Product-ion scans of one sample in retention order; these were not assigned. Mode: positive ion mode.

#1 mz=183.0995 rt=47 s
m/z 97.968,12%; 102.016,2%; 116.971,3%; 117.037,2%; 125.058,3%; 129.079,2%; 131.955,2%; 135.049,2%; 139.031,4%; 141.958,11%; 144.002,2%; 155.106,4%; 159.968,14%; 161.972,2%; 165.053,4%; 165.092,6%; 180.033,2%; 183.100,100%.

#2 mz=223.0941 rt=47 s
m/z 142.956,18%; 143.106,15%; 153.988,19%; 169.045,16%; 172.015,18%; 173.028,18%; 175.066,20%; 179.063,17%; 180.070,16%; 181.128,20%; 183.097,18%; 195.030,17%; 200.975,21%; 201.023,25%; 207.065,18%; 215.092,19%; 215.150,20%; 223.094,100%.

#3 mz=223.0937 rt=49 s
m/z 97.969,24%; 98.955,18%; 109.107,24%; 113.027,22%; 121.100,18%; 139.068,18%; 139.096,22%; 139.965,22%; 142.959,18%; 143.075,19%; 165.060,21%; 177.974,20%; 182.087,22%; 185.015,18%; 205.119,18%; 207.065,18%; 207.135,19%; 223.096,100%.

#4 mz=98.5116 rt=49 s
m/z 89.504,100%.

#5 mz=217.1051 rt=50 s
m/z 97.065,30%; 113.965,12%; 125.988,12%; 129.093,16%; 134.942,11%; 142.094,11%; 152.040,14%; 152.080,11%; 155.109,14%; 170.994,13%; 178.064,13%; 181.117,11%; 185.012,12%; 186.095,12%; 198.054,12%; 199.095,12%; 199.135,13%; 217.103,100%.

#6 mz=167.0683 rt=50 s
m/z 97.969,25%; 109.067,25%; 116.966,23%; 124.086,34%; 128.029,30%; 135.048,23%; 139.056,34%; 143.994,39%; 144.051,24%; 147.042,26%; 149.966,27%; 151.003,23%; 151.088,22%; 151.152,23%; 152.035,26%; 152.978,29%; 163.981,33%; 167.068,100%.

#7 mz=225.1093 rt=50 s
m/z 95.014,28%; 109.100,37%; 111.046,27%; 111.084,25%; 165.129,25%; 167.069,36%; 185.082,24%; 186.098,30%; 191.147,29%; 194.071,24%; 202.027,42%; 203.003,28%; 207.098,36%; 207.132,27%; 209.150,58%; 216.081,43%; 221.012,25%; 225.112,100%.

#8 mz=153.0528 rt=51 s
m/z 89.057,21%; 93.034,25%; 95.048,24%; 107.044,15%; 109.101,28%; 112.056,18%; 121.050,22%; 122.025,25%; 124.986,14%; 125.039,28%; 125.057,16%; 126.064,30%; 134.059,18%; 136.998,17%; 142.064,30%; 143.018,22%; 151.037,19%; 153.054,100%.

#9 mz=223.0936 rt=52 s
m/z 98.977,37%; 123.084,39%; 127.075,32%; 151.032,36%; 152.085,48%; 162.105,29%; 162.138,31%; 163.078,37%; 169.045,31%; 199.060,35%; 201.096,30%; 202.021,33%; 203.065,30%; 205.099,32%; 205.190,30%; 213.055,36%; 219.982,32%; 223.093,100%.

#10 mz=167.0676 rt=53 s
m/z 78.052,35%; 79.058,33%; 84.959,30%; 102.104,32%; 107.050,38%; 125.988,64%; 126.032,29%; 132.023,28%; 136.046,32%; 138.097,30%; 138.991,30%; 145.055,28%; 149.966,30%; 153.057,34%; 156.030,31%; 162.006,29%; 164.993,31%; 167.068,100%.

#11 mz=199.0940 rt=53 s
m/z 117.936,40%; 123.042,70%; 134.055,39%; 141.053,40%; 141.094,32%; 146.060,53%; 160.036,40%; 163.063,47%; 169.032,33%; 181.084,48%; 183.105,37%; 184.977,44%; 186.054,36%; 186.090,32%; 187.027,32%; 188.088,33%; 190.973,42%; 199.095,100%.

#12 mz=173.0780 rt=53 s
m/z 86.977,53%; 88.076,56%; 95.049,41%; 100.048,53%; 109.101,74%; 110.009,41%; 114.095,53%; 127.078,79%; 127.108,46%; 127.959,56%; 128.030,59%; 128.078,44%; 146.007,53%; 146.960,44%; 155.028,41%; 155.106,100%; 156.132,50%; 173.080,71%.

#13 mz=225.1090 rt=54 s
m/z 99.047,45%; 109.100,29%; 115.041,28%; 141.098,31%; 146.113,28%; 153.089,29%; 159.971,66%; 165.086,45%; 165.129,29%; 184.072,29%; 186.071,34%; 188.086,41%; 193.031,34%; 194.024,40%; 207.066,37%; 207.101,30%; 208.099,32%; 225.110,100%.

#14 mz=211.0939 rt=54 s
m/z 95.085,48%; 96.999,60%; 101.024,49%; 107.047,53%; 123.081,54%; 125.059,66%; 150.988,47%; 167.074,47%; 174.086,47%; 178.112,49%; 181.101,59%; 183.137,47%; 191.058,53%; 195.065,47%; 195.103,52%; 201.045,65%; 209.050,70%; 211.091,100%.

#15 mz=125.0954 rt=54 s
m/z 81.068,31%; 83.089,25%; 84.962,24%; 97.062,27%; 102.968,20%; 104.028,16%; 107.081,16%; 116.003,19%; 125.094,100%.

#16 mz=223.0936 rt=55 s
m/z 80.049,64%; 95.086,54%; 109.103,57%; 117.072,50%; 131.084,57%; 155.105,50%; 159.971,51%; 167.063,58%; 170.057,52%; 177.097,91%; 181.077,56%; 189.137,76%; 192.065,55%; 192.107,75%; 195.100,52%; 200.989,54%; 201.084,76%; 223.093,100%.

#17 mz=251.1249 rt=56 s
m/z 93.067,22%; 104.109,26%; 133.100,23%; 140.083,21%; 149.086,21%; 155.078,22%; 165.080,25%; 169.014,25%; 170.044,20%; 183.033,21%; 188.086,25%; 192.071,23%; 193.078,23%; 193.122,20%; 197.124,24%; 204.143,25%; 233.150,20%; 251.125,100%.

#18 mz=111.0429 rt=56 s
m/z 79.016,35%; 87.002,100%; 88.026,50%; 90.003,32%; 97.026,37%; 99.014,39%; 100.914,17%; 101.128,21%; 105.015,34%; 109.032,45%; 111.044,94%.

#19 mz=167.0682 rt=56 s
m/z 101.060,14%; 104.981,15%; 115.971,13%; 118.033,18%; 121.107,17%; 124.085,21%; 125.983,21%; 126.057,15%; 126.951,22%; 132.021,13%; 138.058,16%; 139.073,17%; 149.099,16%; 149.965,25%; 155.041,15%; 156.030,17%; 162.009,28%; 167.068,100%.

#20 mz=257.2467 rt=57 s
m/z 95.085,23%; 103.079,25%; 133.101,22%; 134.027,23%; 137.133,24%; 153.077,20%; 163.152,25%; 166.042,23%; 167.086,27%; 173.159,24%; 194.085,20%; 197.082,20%; 199.102,21%; 200.074,28%; 221.143,24%; 236.120,21%; 239.144,33%; 257.246,100%.

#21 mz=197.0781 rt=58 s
m/z 97.028,98%; 107.083,100%; 120.118,73%; 123.046,55%; 126.061,79%; 126.954,62%; 137.057,61%; 150.100,76%; 153.089,58%; 154.980,57%; 155.053,56%; 157.105,76%; 173.023,67%; 174.043,56%; 178.083,58%; 181.024,68%; 181.098,85%; 181.117,60%.

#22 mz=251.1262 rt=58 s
m/z 100.038,15%; 107.087,19%; 168.994,15%; 169.117,16%; 176.048,15%; 180.086,16%; 181.106,24%; 182.989,15%; 186.103,18%; 187.037,15%; 188.028,16%; 210.986,17%; 221.027,15%; 226.954,20%; 231.154,19%; 233.037,18%; 233.138,15%; 251.125,100%.

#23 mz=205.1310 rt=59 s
m/z 95.088,46%; 96.091,46%; 97.028,58%; 113.025,54%; 119.089,47%; 123.037,48%; 123.075,44%; 125.095,44%; 129.061,53%; 141.094,46%; 143.106,44%; 144.106,53%; 165.113,45%; 174.055,51%; 177.031,41%; 184.034,45%; 198.175,57%; 205.130,100%.

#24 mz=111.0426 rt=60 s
m/z 87.003,35%; 96.009,20%; 97.028,16%; 99.009,22%; 105.904,4%; 111.042,100%.

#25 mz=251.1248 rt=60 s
m/z 99.042,28%; 99.080,30%; 111.972,31%; 121.024,33%; 125.092,38%; 158.061,38%; 163.030,31%; 179.039,30%; 183.094,30%; 191.101,29%; 202.998,31%; 205.085,35%; 209.117,46%; 216.128,30%; 229.022,38%; 229.077,41%; 232.023,32%; 251.126,100%.

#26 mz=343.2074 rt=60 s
m/z 107.054,11%; 113.058,10%; 113.073,10%; 146.046,12%; 155.031,10%; 157.077,10%; 168.069,13%; 169.050,12%; 181.083,27%; 183.100,100%; 193.047,13%; 196.995,10%; 199.105,12%; 200.096,10%; 213.095,11%; 223.131,11%; 236.083,13%; 239.015,11%.

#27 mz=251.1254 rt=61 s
m/z 93.072,26%; 99.042,21%; 113.060,23%; 125.103,25%; 144.083,21%; 147.117,27%; 151.040,22%; 153.121,20%; 158.038,22%; 170.104,25%; 181.123,24%; 191.108,26%; 206.137,24%; 208.079,26%; 209.044,25%; 229.098,24%; 230.080,27%; 251.123,100%.

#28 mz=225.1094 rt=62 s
m/z 119.087,14%; 124.045,11%; 124.983,12%; 127.075,10%; 137.097,11%; 155.078,14%; 159.971,21%; 163.101,13%; 182.052,11%; 183.066,14%; 183.094,11%; 186.972,14%; 207.103,11%; 207.141,17%; 208.138,23%; 214.075,13%; 217.035,11%; 225.109,100%.

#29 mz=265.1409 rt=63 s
m/z 95.089,49%; 98.975,43%; 99.080,47%; 105.075,68%; 109.065,46%; 127.050,54%; 158.061,48%; 180.978,48%; 183.113,45%; 186.076,50%; 193.059,49%; 201.006,46%; 219.055,50%; 222.116,43%; 225.027,50%; 245.068,44%; 247.122,45%; 265.140,100%.

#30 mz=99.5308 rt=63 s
m/z 87.001,100%; 88.024,79%.

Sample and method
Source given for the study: environmental samples
Acquired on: maXis
Study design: MS/MS data were collected from surfaces inside houses along a gradient of urbanization in the Amazon. Samples are from walls and floors in kitchens, bedrooms and living rooms of villages.
Sample: material: house surface swab; setting: houses along an urbanization gradient, Amazon
Dataset: Amazon urbanization - housing analysis
Repository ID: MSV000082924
